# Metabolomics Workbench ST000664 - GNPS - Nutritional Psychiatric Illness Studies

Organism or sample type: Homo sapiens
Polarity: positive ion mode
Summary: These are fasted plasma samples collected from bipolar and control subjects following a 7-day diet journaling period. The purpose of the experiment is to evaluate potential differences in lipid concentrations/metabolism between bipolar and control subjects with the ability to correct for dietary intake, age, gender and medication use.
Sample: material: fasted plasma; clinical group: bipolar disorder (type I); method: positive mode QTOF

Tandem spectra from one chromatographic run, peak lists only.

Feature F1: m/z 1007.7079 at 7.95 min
184.073 11
813.682 100
1007.705 21

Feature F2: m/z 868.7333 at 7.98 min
184.073 12
630.613 4
792.669 7
810.597 100
868.726 65

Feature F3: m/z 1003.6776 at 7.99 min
626.581 4
750.579 10
809.581 5
809.649 100
1003.678 20

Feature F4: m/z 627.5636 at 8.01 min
59.062 100
313.276 41
327.251 6
339.290 37
353.270 27
354.271 25
355.287 10
356.281 6
356.300 8
381.297 7
382.303 9
383.318 16
384.319 21
409.333 6
410.333 19
521.450 14
522.461 82
577.514 27
592.541 20
609.600 19
610.508 10
625.546 7

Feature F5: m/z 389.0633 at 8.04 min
116.968 25
134.979 4
195.036 100
371.055 21
389.066 7

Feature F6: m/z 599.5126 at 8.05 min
59.062 28
236.239 1
297.257 4
314.279 1
326.260 4
564.494 4
599.507 100

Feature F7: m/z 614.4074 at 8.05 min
313.272 16
314.277 28
315.279 17
339.289 13
340.292 29
341.295 21
578.521 8
579.523 100
597.530 10

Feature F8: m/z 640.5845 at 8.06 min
195.032 2
339.288 13
340.294 26
341.296 18
604.534 1
605.538 44
623.530 3
623.560 4
640.582 100

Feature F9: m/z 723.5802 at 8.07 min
59.062 1
162.946 1
222.021 1
264.257 2
339.279 1
417.303 1
426.317 14
608.563 11
617.531 2
721.224 1
723.579 100

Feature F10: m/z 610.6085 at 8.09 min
59.063 9
311.253 8
313.270 8
337.261 8
337.283 20
355.080 12
575.502 100
575.538 16
610.606 84

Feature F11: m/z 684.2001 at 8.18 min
73.050 1
147.065 2
207.032 3
221.083 4
239.102 1
267.003 2
281.050 3
295.107 2
341.020 17
355.069 15
400.976 1
429.086 25
445.116 2
684.197 100

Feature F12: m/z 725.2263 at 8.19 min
59.062 15
195.037 8
232.982 4
253.100 3
427.025 10
603.025 10
621.029 34
643.005 3
643.505 7
643.528 15
665.014 7
725.229 100

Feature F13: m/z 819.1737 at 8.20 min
184.074 100
185.078 10
640.599 16
641.599 11
652.605 10
653.603 10
760.563 13
760.601 21
761.564 5
761.590 8
761.618 5
764.572 19
764.602 13
765.586 20
776.588 24
776.628 6
777.585 12
801.681 88
802.689 65
810.653 5
813.679 91
814.684 80

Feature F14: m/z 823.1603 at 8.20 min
640.598 44
764.588 100
776.582 4
809.649 7
810.644 6
823.158 9

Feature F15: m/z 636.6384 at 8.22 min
59.063 20
261.226 4
264.257 2
264.264 4
313.269 3
337.264 7
337.278 2
339.289 12
363.277 4
554.464 59
556.445 5
576.446 9
601.507 4
601.520 16
601.555 9
618.586 3
618.623 25
619.526 14
636.635 100

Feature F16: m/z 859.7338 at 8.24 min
184.074 16
801.682 100
859.735 13

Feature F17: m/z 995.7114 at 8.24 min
184.073 13
801.682 100
995.712 20

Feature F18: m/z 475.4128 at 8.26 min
107.050 40
121.066 6
149.060 80
163.112 22
167.072 30
205.121 6
419.351 100
475.410 58

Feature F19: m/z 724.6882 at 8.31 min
59.063 18
361.271 6
361.290 1
364.266 6
427.032 1
451.333 1
495.439 2
609.554 11
609.583 13
621.036 12
621.054 5
722.327 3
722.373 5
724.683 100

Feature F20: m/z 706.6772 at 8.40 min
59.063 12
184.073 13
407.310 3
512.443 86
601.502 4
601.534 3
630.629 3
647.533 5
706.672 100

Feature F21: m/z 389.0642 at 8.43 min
116.968 27
134.978 4
195.036 100
371.054 22
389.063 7

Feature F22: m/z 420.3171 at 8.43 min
86.106 2
150.024 6
162.946 7
184.070 3
185.079 3
222.019 2
240.040 4
255.975 5
265.254 4
312.999 21
313.018 3
325.041 28
385.117 2
403.146 7
411.302 11
411.327 12
420.313 100

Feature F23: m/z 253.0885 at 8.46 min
59.063 49
116.968 67
134.979 5
195.037 100
253.091 10

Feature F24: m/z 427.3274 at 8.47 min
86.096 2
93.068 1
118.920 2
136.931 2
162.946 14
180.957 1
184.074 3
222.021 3
233.010 1
240.033 3
262.980 2
264.267 8
295.213 1
304.209 1
418.322 30
427.326 100

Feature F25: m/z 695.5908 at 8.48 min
59.062 11
580.535 100
695.587 79

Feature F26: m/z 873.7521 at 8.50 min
184.073 16
815.696 100
873.747 15

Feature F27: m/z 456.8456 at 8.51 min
162.945 11
222.019 4
264.267 15
314.981 22
396.986 46
418.318 15
418.338 9
426.317 7
426.817 14
427.329 100
427.830 9
432.302 3
456.842 10

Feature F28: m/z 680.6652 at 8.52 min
59.063 16
264.269 2
381.299 3
383.314 4
407.312 3
409.329 5
435.342 3
493.425 1
495.256 1
547.473 3
575.500 5
604.601 5
607.395 1
622.598 1
662.653 1
663.449 5
678.481 1
680.663 100

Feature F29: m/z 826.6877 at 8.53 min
184.073 28
654.613 12
778.605 23
808.698 9
815.694 100
816.700 7

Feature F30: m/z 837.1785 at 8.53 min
652.595 4
653.604 3
654.612 53
777.596 6
778.603 100
834.996 5
835.666 12
837.176 12
